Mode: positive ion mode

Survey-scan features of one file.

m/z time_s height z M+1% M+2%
284.295 389 2.1e4 1 18 -
717.942 389 1.9e4 2 80 -
474.228 389 1.4e4 - - -
590.328 389 9.2e3 - - -
494.219 389 7.0e3 1 31 38
451.213 389 5.3e3 - - -
476.747 389 5.2e3 - - -
449.782 389 4.8e3 - - -
562.312 389 4.8e3 - - -
288.638 389 4.2e3 2 35 -
749.943 389 3.6e3 1 62 -
709.952 389 3.4e3 2 93 -
752.498 389 3.3e3 - - -
578.276 389 3.2e3 - - -
260.658 389 2.3e4 1 10 -
456.216 389 2.1e4 - - -
230.638 389 7.5e3 2 36 -
247.630 389 6.4e3 2 28 -
510.787 389 6.0e3 2 54 -
780.995 389 4.6e3 2 91 -
240.622 389 3.2e3 - - -
322.631 390 1.9e4 2 32 -
522.250 390 1.3e4 - - -
506.278 390 8.8e3 - - -
314.642 390 8.0e3 - - -
251.152 390 7.7e3 - - -
450.285 390 5.9e3 - - -
331.621 390 3.7e3 - - -
623.296 390 1.4e4 1 26 -
480.741 390 1.2e4 - - -
257.598 390 6.2e3 - - -
331.124 390 3.9e3 - - -
260.149 390 2.1e4 - - -
530.323 390 9.7e3 1 40 -
539.239 390 4.7e3 - - -
268.653 390 4.5e3 - - -
151.035 391 6.6e3 - - -
503.326 391 1.9e4 - - -
629.312 391 1.6e4 1 24 -
564.297 391 9.8e3 1 29 -
443.251 391 4.3e3 - - -
471.329 391 4.2e3 - - -
612.321 391 3.2e3 - - -
548.370 391 2.3e4 1 25 -
570.354 391 6.8e3 - - -
301.621 391 5.3e3 - - -
562.245 391 4.1e3 - - -
308.296 391 3.7e3 - - -
327.290 391 3.3e3 - - -
305.663 392 1.6e4 2 32 -
293.664 392 3.7e3 2 39 -
363.319 392 5.1e3 - - -
435.288 392 3.7e3 - - -
300.991 392 6.3e3 1 20 19
448.339 392 4.2e3 - - -
319.136 392 3.6e3 2 32 -
480.533 393 1.3e4 - - -
637.265 393 4.9e3 - - -
621.294 393 4.4e3 1 30 -
331.628 393 3.2e3 - - -
406.272 393 1.1e4 - - -
533.386 393 8.3e3 1 22 -
281.659 393 7.8e3 - - -
468.307 393 7.1e3 1 22 -
399.176 393 6.8e3 - - -
355.069 393 3.9e3 1 35 -
371.099 393 3.8e3 - - -
361.233 393 1.6e4 - - -
412.091 393 4.7e3 - - -
301.140 393 4.6e3 - - -
411.094 394 1.4e4 - - -
415.359 394 3.6e3 - - -
123.040 394 7.4e3 - - -
255.942 394 5.8e3 - - -
625.390 394 5.6e3 1 37 -
165.988 394 5.5e3 - - -
274.656 394 9.8e3 2 28 -
371.768 394 3.3e3 - - -
342.335 395 1.4e4 - - -
82.015 395 3.5e3 - - -
627.530 395 3.3e3 - - -
491.283 395 3.3e3 2 63 -
512.307 396 1.1e4 2 55 -
474.351 396 4.5e3 - - -
491.289 396 3.8e3 2 55 -
452.589 396 3.6e3 - - -
326.378 396 6.2e3 1 24 -
474.357 396 4.4e3 - - -
400.341 396 3.8e3 - - -
279.609 396 3.2e3 - - -
244.149 397 5.9e3 - - -
217.104 397 3.3e3 - - -
443.246 397 1.2e4 - - -
565.255 397 7.1e3 1 28 -
390.276 397 4.4e3 1 27 -
501.232 397 4.1e3 - - -
518.321 397 3.9e3 - - -
502.763 397 3.7e3 - - -
483.287 397 2.4e4 2 50 -
292.300 397 1.9e4 1 20 -
